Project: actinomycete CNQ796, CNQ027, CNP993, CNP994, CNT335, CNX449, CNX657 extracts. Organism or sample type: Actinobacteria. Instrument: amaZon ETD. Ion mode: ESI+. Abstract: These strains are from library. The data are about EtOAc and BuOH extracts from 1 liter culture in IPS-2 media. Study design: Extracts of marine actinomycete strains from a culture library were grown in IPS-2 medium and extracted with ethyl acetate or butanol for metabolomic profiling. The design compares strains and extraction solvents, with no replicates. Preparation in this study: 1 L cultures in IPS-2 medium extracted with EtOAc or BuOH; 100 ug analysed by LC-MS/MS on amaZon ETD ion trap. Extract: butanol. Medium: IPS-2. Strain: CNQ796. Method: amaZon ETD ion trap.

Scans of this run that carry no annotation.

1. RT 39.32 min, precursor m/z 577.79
# mz;RA
239.17;37
299.29;34
300.34;17
310.40;22
313.37;28
321.21;100
335.31;24
360.36;29
463.90;22
505.25;22
515.52;17
516.51;19
531.34;29
547.46;23

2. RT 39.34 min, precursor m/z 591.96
# mz;RA
299.30;63
309.35;91
310.43;30
313.33;31
321.35;65
335.34;60
349.37;66
350.36;32
422.24;49
543.47;40
545.40;100
546.35;36
573.55;47
589.54;65

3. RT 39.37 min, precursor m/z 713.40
# mz;RA
401.24;10
433.35;100
434.34;19
525.39;72
526.39;32
527.39;30
537.42;52
538.43;10
539.39;15
577.58;10
689.55;10
693.46;28
695.48;27
696.45;15

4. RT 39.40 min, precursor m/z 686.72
# mz;RA
603.58;9
617.60;29
618.59;11
619.61;19
648.66;9
666.77;100
667.03;15
667.72;50
667.98;7
668.70;15
669.63;5

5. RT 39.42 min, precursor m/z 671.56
# mz;RA
360.29;9
535.56;8
601.51;4
603.57;68
604.53;30
605.58;6
625.53;5
662.79;9
669.52;100
670.05;17

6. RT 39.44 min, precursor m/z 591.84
# mz;RA
299.32;79
309.39;54
310.43;48
321.32;100
327.31;37
335.27;63
349.30;63
408.76;34
422.21;51
487.38;37
543.44;40
545.35;89
546.94;29
589.40;71

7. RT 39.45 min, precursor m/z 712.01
# mz;RA
302.10;12
333.21;11
335.23;14
433.35;44
437.15;14
525.36;100
526.38;24
527.38;30
537.38;41
539.46;20
693.45;37
694.43;18
695.50;28
695.80;11

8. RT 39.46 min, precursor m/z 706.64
# mz;RA
366.42;54
587.55;30
619.62;80
647.76;34
659.54;60
661.45;34
662.40;34
669.57;77
670.54;75
686.54;48
688.76;100
689.78;70
690.75;46
693.42;35

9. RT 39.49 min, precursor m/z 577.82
# mz;RA
239.21;49
299.40;53
313.31;32
321.26;100
335.32;45
336.39;32
360.43;49
422.22;32
493.39;36
509.36;47
531.40;38
533.38;41
558.45;39
560.50;31

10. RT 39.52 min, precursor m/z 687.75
# mz;RA
535.52;6
603.55;20
617.61;41
617.88;6
618.62;22
619.59;49
620.61;17
649.71;7
667.72;100
667.99;9
668.68;17
668.98;6
669.63;6
671.63;9

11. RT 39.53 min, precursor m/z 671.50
# mz;RA
360.40;9
535.43;9
538.33;8
584.51;8
587.49;7
603.57;91
603.80;8
604.52;31
604.78;9
605.71;7
625.56;9
651.56;11
669.55;100
669.98;26

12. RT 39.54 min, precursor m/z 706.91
# mz;RA
551.61;21
619.57;58
631.49;33
639.55;25
661.54;39
669.53;84
670.54;45
671.54;21
686.67;26
688.67;100
689.72;24
690.70;26
693.45;96
704.56;36

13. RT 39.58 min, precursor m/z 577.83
# mz;RA
239.20;74
299.27;42
313.26;32
321.36;84
335.31;59
360.43;91
409.16;100
411.11;42
515.27;31
520.51;30
531.44;40
559.49;45
561.46;29
575.43;41

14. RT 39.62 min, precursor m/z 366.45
# mz;RA
149.40;6
163.44;5
212.40;6
226.33;5
268.39;8
282.41;7
296.35;7
310.41;6
331.41;95
331.67;7
332.39;23
349.38;100
349.64;12
350.38;18

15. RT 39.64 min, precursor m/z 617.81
# mz;RA
349.39;13
499.38;13
537.40;12
549.52;100
549.78;17
550.50;38
551.44;21
571.43;16
573.43;16
583.43;19
598.46;14
599.52;18
601.57;13
615.40;13

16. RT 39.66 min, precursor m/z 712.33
# mz;RA
433.36;30
437.22;13
525.38;100
526.34;31
527.37;22
537.42;48
538.46;12
539.36;20
577.54;12
693.42;28
694.47;25
695.50;27
696.46;15
697.38;10

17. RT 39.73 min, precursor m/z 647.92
# mz;RA
338.41;18
377.38;16
532.39;21
533.48;28
551.45;19
561.46;29
563.47;16
573.55;63
578.52;100
579.46;28
601.49;47
602.51;19
603.44;30
631.62;19

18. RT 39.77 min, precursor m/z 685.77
# mz;RA
617.59;33
618.58;10
619.54;15
647.57;5
648.70;8
665.77;8
666.77;100
667.03;11
667.70;55
668.04;5
668.72;10
669.67;4

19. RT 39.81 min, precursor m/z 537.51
# mz;RA
281.35;67
281.65;14
282.37;43
299.33;12
360.34;29
369.28;100
370.16;18
371.30;9
379.36;20
421.20;11
463.41;16
517.42;20
518.49;14
519.50;14

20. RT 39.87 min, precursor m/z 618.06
# mz;RA
313.29;8
347.31;6
349.27;10
535.41;6
549.51;100
550.44;33
559.54;7
571.47;6
577.29;11
582.49;8
598.50;7
599.51;6
615.47;6
616.39;7

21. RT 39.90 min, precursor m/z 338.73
# mz;RA
149.48;5
191.42;5
212.36;4
254.38;7
268.36;4
282.39;5
303.38;93
303.65;7
304.35;23
321.40;100
321.70;5
322.35;19

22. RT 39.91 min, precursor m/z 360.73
# mz;RA
221.25;33
247.91;21
263.33;22
274.01;100
294.38;21
296.26;28
302.38;28
313.13;31
313.89;25
318.26;44
327.13;32
341.38;90
343.21;26
344.22;36

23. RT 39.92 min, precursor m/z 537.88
# mz;RA
265.13;14
281.41;78
282.42;52
309.34;16
360.40;31
369.27;100
370.28;21
423.93;13
425.10;15
460.38;14
489.42;14
517.47;15
518.35;19
519.54;28

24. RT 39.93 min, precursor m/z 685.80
# mz;RA
617.59;33
618.57;10
619.59;16
630.60;5
647.56;4
648.67;12
665.69;6
666.71;100
666.97;10
667.72;52
668.73;11

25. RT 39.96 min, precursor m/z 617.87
# mz;RA
327.41;8
449.02;6
499.49;7
549.49;100
550.47;38
551.41;9
571.49;7
572.48;6
573.39;6
597.46;6
599.55;7
601.64;6
603.26;6
615.39;12

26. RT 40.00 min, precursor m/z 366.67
# mz;RA
135.49;5
247.38;4
254.31;6
268.42;5
282.32;5
296.34;4
331.41;84
331.70;7
332.40;21
349.36;100
349.64;7
350.39;19
350.66;4

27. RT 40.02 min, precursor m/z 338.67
# mz;RA
149.45;5
191.37;4
226.42;5
237.40;5
254.35;4
303.38;84
303.66;9
304.36;16
321.37;100
321.68;8
322.32;19

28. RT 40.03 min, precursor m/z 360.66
# mz;RA
114.51;21
259.13;24
275.26;15
277.38;34
280.88;19
289.76;20
294.38;22
301.26;18
314.25;19
325.38;21
332.16;17
342.12;15
342.64;100
344.13;25
